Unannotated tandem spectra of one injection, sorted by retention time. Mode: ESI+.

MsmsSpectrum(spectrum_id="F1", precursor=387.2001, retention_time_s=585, peak_mz=np.array([107.0850,143.0888,215.1383,283.1481,312.3086,313.2320,322.3163,341.1904,342.1946,343.1918,385.2545,385.3400,387.1980]), relInt=np.array([48,51,46,48,41,48,41,126,96,55,547,53,999]))

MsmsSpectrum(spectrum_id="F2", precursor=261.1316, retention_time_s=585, peak_mz=np.array([114.1275,129.0692,138.1277,175.0254,208.1135,233.8962,237.8691,261.1315]), relInt=np.array([118,62,86,55,73,80,107,999]))

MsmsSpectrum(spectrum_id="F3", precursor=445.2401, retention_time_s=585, peak_mz=np.array([84.0452,149.0539,287.1121,359.0192,399.2369,400.2554,428.4929,430.0829,438.9870,443.2854,443.3304,445.2387]), relInt=np.array([50,63,63,45,228,72,50,47,43,180,406,999]))

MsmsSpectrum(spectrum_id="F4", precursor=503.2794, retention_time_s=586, peak_mz=np.array([159.0963,168.0766,172.0298,338.1060,428.3473,445.1249,457.1986,457.2462,457.2934,458.2842,459.3586,475.2574,499.5967,501.3174,501.3729,501.4734,503.2806]), relInt=np.array([46,42,32,88,70,52,34,52,68,40,64,42,32,120,116,48,999]))

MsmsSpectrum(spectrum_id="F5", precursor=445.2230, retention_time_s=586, peak_mz=np.array([107.9701,213.1638,225.0368,244.9999,341.1905,342.9943,377.9910,399.2318,400.2203,442.3179,443.0673,443.2364,443.3341]), relInt=np.array([63,87,70,98,122,66,56,206,87,80,94,101,999]))

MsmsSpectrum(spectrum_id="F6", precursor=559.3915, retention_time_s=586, peak_mz=np.array([87.0440,121.0998,124.0850,125.0856,145.0905,171.1292,195.0966,210.9671,255.2234,268.2921,284.2866,293.1486,350.1541,353.3481,357.1918,399.2341,411.8353,457.2722,458.2917,515.3177,542.5355,547.5543,550.3239,556.3627,556.4304,556.5328,557.3707,557.4196]), relInt=np.array([999,365,412,555,428,412,381,317,396,349,301,460,333,254,285,587,333,476,507,428,365,476,492,936,650,317,254,587]))

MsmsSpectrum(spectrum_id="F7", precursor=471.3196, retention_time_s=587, peak_mz=np.array([87.0428,118.0643,133.0830,167.0646,299.2603,301.1847,323.0778,327.2541,425.3279,427.3027,468.2464,468.4179,468.4502,469.2062,469.2459,469.3208,469.3871]), relInt=np.array([785,696,392,553,339,571,285,375,428,339,696,339,428,357,339,999,464]))

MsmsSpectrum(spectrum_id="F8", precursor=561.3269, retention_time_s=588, peak_mz=np.array([90.9755,124.0877,125.0856,126.0648,133.1016,171.1368,190.9022,227.1911,236.1381,282.2671,283.2900,308.8427,310.3159,312.2999,318.2165,340.3639,355.2084,383.1884,457.2819,457.3777,469.1712,513.3308,515.3149,516.3223,533.1489,540.5352,558.3707,558.5303,559.1573,559.3871,559.5202,561.3228]), relInt=np.array([60,123,62,51,51,42,47,66,45,51,42,47,113,49,53,36,36,45,83,55,70,47,89,106,47,47,51,68,49,999,436,944]))

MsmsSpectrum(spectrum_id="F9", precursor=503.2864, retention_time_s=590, peak_mz=np.array([79.0450,95.0860,101.0560,123.0942,181.9501,215.1226,257.1837,343.1729,420.8168,424.3116,447.2645,457.2867,459.2854,486.3985,501.3070,501.3535,503.2816]), relInt=np.array([50,61,75,68,55,50,83,55,42,39,48,149,46,37,35,199,999]))

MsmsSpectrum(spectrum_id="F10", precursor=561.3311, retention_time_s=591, peak_mz=np.array([141.0867,156.8759,245.1564,251.0111,281.2968,282.2245,282.2600,282.2784,302.1067,309.3210,310.3113,327.3364,333.8036,415.2244,417.2228,418.4209,429.2366,458.2798,470.9420,515.3143,528.3648,557.6489,558.3163,559.3824,559.5176,559.5939,561.3249]), relInt=np.array([78,48,59,63,43,44,94,94,30,87,135,41,39,78,31,44,41,31,41,50,35,46,30,782,215,54,999]))

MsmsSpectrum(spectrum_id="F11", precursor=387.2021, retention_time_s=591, peak_mz=np.array([241.1045,339.1863,341.2001,342.1862,385.0820,385.2537,387.1987]), relInt=np.array([94,61,255,158,94,680,999]))

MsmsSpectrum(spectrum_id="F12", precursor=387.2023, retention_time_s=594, peak_mz=np.array([177.1095,241.1945,276.2412,322.3067,339.3377,341.1948,342.1990,357.1730,385.2192,385.2639,387.1980]), relInt=np.array([46,44,50,54,69,79,46,40,38,225,999]))

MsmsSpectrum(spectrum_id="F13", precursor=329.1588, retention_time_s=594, peak_mz=np.array([90.9786,158.9579,160.9828,254.2135,256.9558,268.2664,271.2796,283.1464,284.1559,284.8101,327.3010,327.3338,327.3834,329.1550]), relInt=np.array([91,81,81,105,115,78,108,54,64,61,129,71,64,999]))

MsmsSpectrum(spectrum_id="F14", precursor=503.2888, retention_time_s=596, peak_mz=np.array([123.1219,149.1231,167.9174,255.2394,323.0127,399.2316,401.2498,453.2607,457.2427,457.2831,458.2874,485.3419,501.3718,503.2881]), relInt=np.array([59,43,49,31,31,28,38,33,63,108,45,38,109,999]))

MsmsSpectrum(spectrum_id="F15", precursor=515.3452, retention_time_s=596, peak_mz=np.array([84.0434,98.9800,117.0940,157.1011,219.1370,283.2663,289.1331,302.2848,351.2077,352.7872,427.2629,435.3621,441.4288,468.3573,469.3032,473.2358,487.3589,497.2607,512.3318,512.4301,512.5108,513.5068]), relInt=np.array([530,490,571,469,653,428,510,510,428,571,347,490,551,428,326,999,490,510,408,469,326,714]))

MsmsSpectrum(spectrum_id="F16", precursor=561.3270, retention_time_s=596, peak_mz=np.array([124.0842,125.0786,158.9641,166.0906,282.2885,302.2926,309.3275,310.3133,313.2059,389.2515,393.2140,399.2431,400.2447,411.2491,435.3494,445.2618,450.3932,457.2825,469.3203,480.1429,480.3227,513.3473,515.3220,516.3324,519.7629,529.2413,538.3337,557.3712,558.3950,559.3801,559.5135,561.3259]), relInt=np.array([50,34,52,44,181,47,54,124,44,39,30,35,44,30,30,28,32,50,104,40,54,39,59,67,39,42,28,35,49,826,208,999]))

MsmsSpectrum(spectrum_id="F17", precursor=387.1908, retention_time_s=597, peak_mz=np.array([109.0646,149.0224,190.0822,283.1612,297.1673,301.1852,382.1915,385.2672,385.3064]), relInt=np.array([247,226,301,376,397,204,172,999,354]))

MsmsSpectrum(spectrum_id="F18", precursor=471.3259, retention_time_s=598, peak_mz=np.array([117.0524,191.1767,211.0737,301.1806,349.3041,351.2135,373.1891,408.2078,450.7673,468.3428,469.3294,471.3280]), relInt=np.array([38,38,49,36,51,45,31,40,36,63,36,999]))

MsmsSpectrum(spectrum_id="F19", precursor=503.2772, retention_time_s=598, peak_mz=np.array([145.0901,171.0571,183.0602,223.0923,233.1531,246.0980,255.1207,415.2303,419.9895,457.2708,460.6995,500.4489,501.3205,501.3933,503.2791]), relInt=np.array([68,68,68,73,50,86,50,63,60,144,42,50,201,84,999]))

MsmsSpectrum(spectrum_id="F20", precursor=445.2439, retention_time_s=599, peak_mz=np.array([175.9498,183.0656,237.2266,243.1245,285.1234,343.1953,359.0127,399.2383,400.2503,404.9665,430.0092,443.2959,443.3343,445.2436]), relInt=np.array([71,114,55,77,65,71,65,237,108,62,74,105,216,999]))

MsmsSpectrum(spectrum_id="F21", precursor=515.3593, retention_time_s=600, peak_mz=np.array([98.9836,104.0413,221.1420,229.1866,252.8249,256.2702,283.2596,311.2470,380.2474,388.2996,396.1920,435.3568,512.4954,512.8569,513.1642,513.2955,513.3780,515.3537]), relInt=np.array([37,77,30,54,42,54,47,44,54,44,49,37,44,37,33,44,45,999]))

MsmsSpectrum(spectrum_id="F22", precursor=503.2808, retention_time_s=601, peak_mz=np.array([155.0099,175.0413,181.0873,337.6672,399.2415,445.1927,457.2705,458.9337,500.4014,500.4572,501.2528,501.2885,501.3723,501.4190,501.4870,503.2775]), relInt=np.array([29,44,39,29,40,32,30,29,67,44,60,49,144,55,44,999]))

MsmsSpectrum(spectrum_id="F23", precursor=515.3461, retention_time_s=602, peak_mz=np.array([80.0493,84.0451,98.9840,146.9933,170.1192,176.9622,184.8863,199.8859,209.0082,264.1641,285.1747,369.2206,399.2065,408.3047,409.4605,451.3918,469.3024,471.2896,489.7672,495.3551,501.2800,512.5089,513.3457,513.3908,513.5233]), relInt=np.array([522,772,363,477,795,817,432,681,658,454,386,454,454,386,409,772,432,409,409,613,477,999,363,409,591]))

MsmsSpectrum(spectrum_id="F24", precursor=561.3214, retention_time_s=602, peak_mz=np.array([82.9449,124.0860,162.0821,233.1666,242.2868,282.2725,285.2606,309.3227,310.3073,394.2210,399.2400,411.2769,469.3264,471.3258,479.3193,515.2831,515.3274,516.3275,518.3296,546.4916,557.4724,558.0262,558.5057,558.5522,559.1974,559.3828,559.5024,561.3251]), relInt=np.array([57,90,41,46,48,55,48,50,72,39,35,44,68,31,39,35,157,31,37,46,61,29,41,33,39,770,153,999]))

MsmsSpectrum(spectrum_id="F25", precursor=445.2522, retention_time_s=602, peak_mz=np.array([107.9645,217.1231,222.9676,341.2031,374.9930,375.1645,392.2602,399.2358,417.2290,443.2067,443.2895,443.3431]), relInt=np.array([163,163,194,163,147,155,155,155,132,139,596,999]))

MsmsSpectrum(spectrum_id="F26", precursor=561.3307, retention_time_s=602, peak_mz=np.array([84.0443,87.0408,153.1607,160.1282,209.1136,282.2806,299.3047,310.2755,310.3018,325.2083,325.9509,327.3320,327.7368,415.2405,440.2895,446.4340,515.3169,517.2888,521.0511,558.4078,558.5995,559.3825,559.4330,559.4773,559.5204,561.3275]), relInt=np.array([57,50,43,82,43,89,112,75,59,43,48,37,39,39,55,64,146,39,55,37,69,900,73,43,174,999]))

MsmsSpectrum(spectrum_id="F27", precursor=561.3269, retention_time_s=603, peak_mz=np.array([98.9845,124.0881,175.1329,225.8126,237.2204,239.2398,282.2801,299.3048,309.3446,310.2839,310.3156,393.2611,412.2753,467.8804,515.3204,517.0461,536.3537,546.5269,558.4078,559.3777,559.5131,561.3264]), relInt=np.array([29,34,29,32,33,25,32,31,27,38,35,32,34,37,41,46,25,29,54,836,140,999]))

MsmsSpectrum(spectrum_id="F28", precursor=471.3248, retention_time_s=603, peak_mz=np.array([269.2581,287.0001,294.1971,408.2945,419.2333,425.2795,427.1808,458.3247,468.3554,468.3904,469.2663,469.4571,471.3271]), relInt=np.array([64,47,57,47,62,66,52,50,52,59,76,40,999]))

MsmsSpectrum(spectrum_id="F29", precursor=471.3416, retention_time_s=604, peak_mz=np.array([89.0597,133.1002,137.1291,169.0735,175.1350,192.1816,235.0967,301.0726,303.1269,381.8454,468.3216,468.4255,468.5276,469.3590]), relInt=np.array([439,439,500,559,559,460,519,319,460,340,719,999,639,340]))

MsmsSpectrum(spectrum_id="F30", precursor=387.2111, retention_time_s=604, peak_mz=np.array([90.9784,250.2979,251.2023,321.1304,341.1960,341.9706,342.2050,385.2047,385.2570,385.2913]), relInt=np.array([69,151,104,121,320,95,151,91,999,324]))

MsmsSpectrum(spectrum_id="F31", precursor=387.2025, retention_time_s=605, peak_mz=np.array([81.0695,161.1355,234.0433,283.1360,283.1518,339.3360,340.3497,341.1887,357.1935,377.2957,385.2506,385.3039,387.2000]), relInt=np.array([61,31,41,31,44,31,42,28,33,44,127,33,999]))

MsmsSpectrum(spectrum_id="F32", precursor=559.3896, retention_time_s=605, peak_mz=np.array([87.0413,188.9031,198.1278,288.0205,312.2911,337.3303,357.1886,363.2442,395.2353,439.2502,445.2407,513.3634,515.3106,516.0184,516.3320,547.0110,551.6524,556.5208,557.3972,557.5302,559.3813]), relInt=np.array([70,57,70,96,73,81,65,52,44,49,68,49,55,73,52,68,44,75,133,104,999]))

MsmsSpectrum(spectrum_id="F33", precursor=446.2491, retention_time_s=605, peak_mz=np.array([84.0464,90.9772,135.1189,227.2224,251.0936,283.1608,341.1964,359.0157,399.2354,401.2379,443.2849,443.3280,444.3338]), relInt=np.array([310,281,324,338,450,493,296,225,872,338,239,366,999]))

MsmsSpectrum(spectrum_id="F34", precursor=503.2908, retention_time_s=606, peak_mz=np.array([81.0289,99.0776,115.0716,119.0842,125.1312,148.9950,341.7866,371.3445,411.2747,447.3090,457.2712,458.1082,458.2776,501.3351]), relInt=np.array([411,411,274,424,315,397,315,233,274,328,999,356,534,835]))

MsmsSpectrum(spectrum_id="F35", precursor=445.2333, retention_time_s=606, peak_mz=np.array([107.9507,147.0054,193.0814,225.0110,249.1400,273.1602,363.0294,399.2396,443.3330]), relInt=np.array([207,157,195,239,201,113,144,157,999]))

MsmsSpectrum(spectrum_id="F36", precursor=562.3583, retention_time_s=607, peak_mz=np.array([81.0692,108.0065,125.0869,156.9617,170.9920,196.2096,236.8680,264.2724,282.2691,283.2436,283.2714,287.2037,299.1196,299.3108,310.3138,311.3018,327.3294,393.2047,411.2815,422.9811,471.0801,479.3208,516.3281,519.0561,521.7842,533.4755,559.0980,559.2814,559.3770,559.5241,559.8759,560.1195,560.3796,560.5343,560.6437,562.3636]), relInt=np.array([55,63,39,48,74,55,59,70,114,57,94,59,52,83,127,57,42,48,44,59,57,77,55,44,87,44,48,55,999,229,70,42,271,175,70,190]))

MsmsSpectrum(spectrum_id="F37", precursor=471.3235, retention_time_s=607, peak_mz=np.array([96.0895,132.9830,158.0817,159.1114,175.1480,177.1114,193.1982,228.2284,231.2463,335.1411,360.8026,408.2335,409.1861,468.3565,469.2043,469.3772,469.4160,471.3298]), relInt=np.array([33,37,27,43,44,32,37,37,32,34,40,50,26,42,27,87,37,999]))

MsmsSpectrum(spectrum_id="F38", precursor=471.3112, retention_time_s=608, peak_mz=np.array([87.0417,203.1292,216.9104,226.8752,231.2541,259.8820,288.1296,305.0764,340.2891,355.4124,361.1631,419.8115,468.2618,468.3507,468.3879,468.5412,468.9461,469.3128,469.3815,469.4265,469.4840]), relInt=np.array([417,447,268,373,462,373,373,492,298,522,612,343,373,642,417,313,432,999,253,462,403]))

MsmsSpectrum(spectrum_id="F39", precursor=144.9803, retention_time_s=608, peak_mz=np.array([121.9655,131.9613,144.9823]), relInt=np.array([999,129,332]))

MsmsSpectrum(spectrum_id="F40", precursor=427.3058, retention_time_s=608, peak_mz=np.array([90.9745,121.0261,151.0753,263.2358,285.0682,292.2317,306.0964,424.1163,425.1232,425.2726,425.7991,427.3035]), relInt=np.array([62,97,59,88,59,59,71,50,65,53,77,999]))

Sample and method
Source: Homo sapiens
Instrument: maXis impact HD
Study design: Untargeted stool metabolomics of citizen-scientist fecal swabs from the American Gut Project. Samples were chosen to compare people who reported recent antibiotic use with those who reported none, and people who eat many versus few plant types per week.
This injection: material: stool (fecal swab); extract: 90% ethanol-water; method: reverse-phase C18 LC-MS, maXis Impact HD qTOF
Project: American Gut Phase 1 - Metabolomics
Tags: human, stool, fecal, metabolome
